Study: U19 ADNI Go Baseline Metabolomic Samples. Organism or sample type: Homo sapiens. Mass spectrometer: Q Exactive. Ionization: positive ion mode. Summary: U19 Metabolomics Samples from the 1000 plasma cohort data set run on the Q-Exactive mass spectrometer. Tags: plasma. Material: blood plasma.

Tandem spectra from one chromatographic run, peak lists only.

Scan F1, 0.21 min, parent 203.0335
#peak_mz Relative
90.9771 100
84.9602 27
162.0072 23
143.9967 16
133.9745 10
118.9777 10
92.9624 7
180.9776 7
162.9671 5
102.9705 5
136.9884 4
150.9674 4
163.0025 3
135.9699 3

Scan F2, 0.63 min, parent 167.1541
#peak_mz Relative
84.9602 100
102.9706 23
167.1542 18
120.9809 9
128.0193 6
143.9968 5
125.9864 4
120.0810 4
146.0298 3
121.0842 3
124.1123 1
85.9638 1
138.9915 1
109.0650 1

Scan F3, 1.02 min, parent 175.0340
#peak_mz Relative
128.9508 100
125.0026 70
175.0340 45
106.9923 41
146.9613 35
135.9453 33
151.9368 28
55.9353 21
158.9614 20
97.0081 17
158.0031 15
153.9560 14
88.9688 10
133.9267 10

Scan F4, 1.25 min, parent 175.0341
#peak_mz Relative
128.9508 100
125.0026 68
106.9922 58
175.0340 55
135.9453 50
146.9614 40
158.0025 30
151.9370 22
55.9351 21
153.9557 20
107.9507 17
92.9007 17
97.0079 15
133.9267 15

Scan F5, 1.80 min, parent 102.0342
#peak_mz Relative
56.9655 100
84.9602 73
60.0451 65
79.0184 55
97.0080 36
85.0289 26
61.0404 25
59.0611 25
88.0236 24
57.0707 23
74.0969 22
60.0564 15
74.0607 11
78.9976 8

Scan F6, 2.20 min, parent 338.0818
#peak_mz Relative
184.0523 100
264.0086 29
186.0493 21
185.0557 17
282.0200 16
338.0818 15
266.0055 11
80.9484 9
90.9771 7
130.1523 5
82.9456 5
128.9695 5
55.9728 5
75.8993 4

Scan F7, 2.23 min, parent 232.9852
#peak_mz Relative
153.0286 100
232.9852 96
125.9361 15
154.0322 15
113.9641 5
164.9206 5
108.9655 5
150.1290 5
203.2589 5
88.0222 5
133.1015 5
112.0273 4
71.9045 4

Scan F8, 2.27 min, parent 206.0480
#peak_mz Relative
84.9602 100
143.9967 58
125.9863 33
102.9708 23
116.0530 13
80.9486 11
184.9697 7
136.9587 6
187.9163 6
111.0901 6
129.1356 5

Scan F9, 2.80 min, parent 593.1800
#peak_mz Relative
178.0320 100
179.0358 10
103.0393 10
530.7599 6
150.0373 5
512.9099 5
381.7826 5
313.0138 5
149.1912 5
327.7484 4
199.9968 4
58.0659 4
135.8672 4
144.9641 4

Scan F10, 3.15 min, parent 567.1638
#peak_mz Relative
180.0477 100
314.0835 12
181.0511 10
196.0424 9
178.0320 8
296.0740 7
90.9771 5
226.9511 4
412.8106 3
320.1249 3
179.0348 3
80.9483 3
182.0434 2
438.7889 2

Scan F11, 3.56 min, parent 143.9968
#peak_mz Relative
100.1124 100
84.9602 45
121.9662 42
114.1153 29
72.0814 15
103.9559 9
102.9705 8
62.9297 7
120.9809 4
85.0766 4
101.1158 3
55.0550 3
115.1187 3
86.0969 3

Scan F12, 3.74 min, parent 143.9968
#peak_mz Relative
100.1124 100
121.9663 55
84.9602 47
114.1154 29
72.0814 15
103.9559 12
102.9705 10
62.9298 7
120.9810 5
120.0239 4
98.0607 3
101.1159 3
100.0762 3
98.0970 3

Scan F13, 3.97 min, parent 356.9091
#peak_mz Relative
90.9771 100
220.9346 61
288.9215 27
82.9455 7
80.9484 5
350.2859 4
77.8893 4
215.8696 4
294.0385 4
295.1966 3
253.0557 3
192.0131 3

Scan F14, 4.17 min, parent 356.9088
#peak_mz Relative
90.9771 100
220.9344 74
288.9212 31
80.9484 11
82.9454 5
289.9270 5
96.1178 4
277.1866 4
119.8861 4
188.2155 4

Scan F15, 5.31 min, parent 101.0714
#peak_mz Relative
59.0611 100
60.0451 21
101.0713 6
56.9656 5
61.0403 3
79.0184 3
88.0237 2
72.0814 2
60.0815 1
74.0971 1
55.0550 1
56.0502 1

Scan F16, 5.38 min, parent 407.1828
#peak_mz Relative
407.1825 100
90.9771 80
80.9484 26
220.9349 13
64.9782 10
82.9454 9
401.6640 8
388.2531 7
258.1833 7
296.8006 7
106.1017 6
58.0225 5
56.0441 5

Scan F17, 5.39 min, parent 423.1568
#peak_mz Relative
90.9771 100
220.9344 54
288.9219 24
80.9484 19
82.9455 17
158.9639 10
226.9517 7
218.9194 7
64.9781 6
258.8942 6
203.1862 4
275.9045 4
139.8719 4
208.8252 4

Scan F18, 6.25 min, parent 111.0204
#peak_mz Relative
87.0045 100
88.0047 82
97.0100 37
98.0079 22
89.0025 22
77.9993 13
96.0097 10
70.0658 9
72.9378 6
98.0105 6
86.9687 6
83.0609 5
70.0294 5
102.8566 5

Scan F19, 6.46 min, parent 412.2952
#peak_mz Relative
376.3184 100
90.9771 49
377.3216 19
80.9484 11
82.9454 10
412.2961 6
158.9643 5
226.9513 5
216.9223 4
245.7318 3
245.0899 3
64.9782 3
242.9342 3
147.8657 3

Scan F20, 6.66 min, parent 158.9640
#peak_mz Relative
90.9771 100
102.0917 11
113.9640 7
72.0813 4
131.9743 4
98.0968 2
128.9508 2
86.0969 1
57.0706 1
72.9377 1
57.0113 1
113.9674 1
62.9825 1
56.9220 1

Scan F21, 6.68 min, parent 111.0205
#peak_mz Relative
87.0045 100
88.0047 99
97.0099 71
89.0023 36
98.0077 28
70.0657 19
96.0097 14
77.9993 12
69.0453 7
70.0294 6
106.0151 6
84.0814 6
56.0503 5
67.0552 5

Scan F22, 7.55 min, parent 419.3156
#peak_mz Relative
149.0232 100
71.0862 96
57.0706 44
85.1017 40
150.0269 10
321.1598 8
72.0896 7
86.1052 3
364.3015 3
266.8742 3
88.0231 2
62.0055 2

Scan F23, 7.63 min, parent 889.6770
#peak_mz Relative
147.1198 100
91.0578 87
93.0371 69
133.1044 37
105.0733 33
77.0424 32
73.0474 28
75.0267 26
79.0216 20
83.0861 17
217.1979 17
61.0111 15
129.1094 13
117.0732 12

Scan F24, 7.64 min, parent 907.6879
#peak_mz Relative
229.0014 100
214.9850 44
433.2991 26
213.0065 22
171.0140 19
247.0118 15
283.0841 15
267.0896 13
230.9802 12
91.0578 11
254.9627 11
230.0013 10
197.0115 9
240.9827 9

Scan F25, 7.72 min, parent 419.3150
#peak_mz Relative
149.0232 100
71.0861 46
85.1017 28
57.0706 23
150.0266 8
72.0895 2
167.0336 2
86.1050 1
58.0740 1

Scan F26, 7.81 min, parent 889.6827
#peak_mz Relative
147.1198 100
91.0578 85
93.0371 46
105.0733 36
73.0474 35
75.0267 32
77.0423 29
133.1044 23
61.0112 22
217.1983 19
79.0215 19
83.0861 16
95.0163 15
231.2136 13

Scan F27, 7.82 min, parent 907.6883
#peak_mz Relative
229.0012 100
214.9856 35
433.2979 34
213.0065 23
171.0139 22
254.9625 21
247.0120 14
230.9805 13
267.0894 11
434.3004 11
307.2113 10
281.1053 10
232.9962 9
239.1126 9

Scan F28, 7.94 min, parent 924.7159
#peak_mz Relative
229.0011 100
214.9854 41
433.2982 41
247.0117 21
171.0138 21
213.0063 19
232.9960 16
197.0115 14
254.9629 13
147.1197 13
230.0013 13
307.2115 12
198.9906 12
240.9829 11

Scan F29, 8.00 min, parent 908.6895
#peak_mz Relative
229.0012 100
433.2981 38
214.9856 32
230.0006 28
171.0138 25
434.3001 22
307.2119 20
213.0064 20
247.0120 15
254.9624 12
267.0899 11
255.9621 11
91.0578 10
475.4004 10

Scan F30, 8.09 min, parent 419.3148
#peak_mz Relative
149.0233 100
71.0862 61
85.1017 36
57.0706 25
150.0265 14
321.1596 9
167.0341 4
211.7578 4
72.0896 4
185.1860 4
86.1050 3
194.7960 3
112.0869 3
148.1444 3

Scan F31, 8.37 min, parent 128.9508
#peak_mz Relative
87.0045 100
113.9639 64
96.0097 12
77.9993 7
86.0069 6
112.9670 5
111.9686 4
98.0139 2
84.0813 2
85.0402 1
72.9377 1
88.9531 1
110.0204 1
87.0557 1

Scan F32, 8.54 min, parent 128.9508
#peak_mz Relative
87.0045 100
113.9639 63
96.0097 12
77.9993 8
86.0069 7
111.9686 4
84.0813 2
88.9530 1
72.9376 1
